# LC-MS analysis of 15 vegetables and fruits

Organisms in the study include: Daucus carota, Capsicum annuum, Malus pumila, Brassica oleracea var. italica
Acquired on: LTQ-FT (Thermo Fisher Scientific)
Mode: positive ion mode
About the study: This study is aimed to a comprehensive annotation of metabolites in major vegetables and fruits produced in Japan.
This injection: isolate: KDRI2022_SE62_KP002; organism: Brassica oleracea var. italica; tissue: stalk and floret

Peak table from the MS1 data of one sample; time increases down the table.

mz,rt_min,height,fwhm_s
575.320,66.35,1.3e4,115
690.512,66.35,1.2e4,20
685.354,66.35,1.2e4,22
1122.351,66.35,8.8e3,29
539.299,66.42,2.1e4,61
624.370,66.42,9.5e3,67
622.402,66.42,7.3e3,29
846.071,66.48,8.1e3,45
671.324,66.65,1.3e5,20
859.478,66.65,2.0e4,23
615.307,66.65,1.8e4,20
352.135,66.65,1.6e4,17
673.342,66.65,1.2e4,34
469.279,66.65,1.2e4,13
613.690,66.65,9.7e3,34
846.468,66.65,8.2e3,26
687.298,66.71,9.0e4,20
487.290,66.71,8.7e4,17
536.334,66.71,4.1e4,20
631.334,66.71,2.8e4,13
610.357,66.71,2.3e4,64
747.087,66.71,1.9e4,196
680.392,66.71,9.9e3,17
738.400,66.71,9.6e3,20
484.273,66.76,9.3e3,20
751.766,66.76,8.0e3,80
658.326,66.81,1.5e4,70
515.300,66.87,2.0e4,26
433.234,66.87,9.8e3,149
852.360,66.87,7.9e3,79
448.245,66.92,6.3e4,21
955.446,66.92,1.7e4,13
573.301,66.92,8.7e3,19
845.466,66.97,1.6e4,37
795.463,66.97,1.4e4,37
514.159,66.97,1.1e4,22
736.540,66.97,8.9e3,74
818.432,67.03,1.6e4,69
852.343,67.03,7.5e3,30
673.220,67.10,2.1e4,48
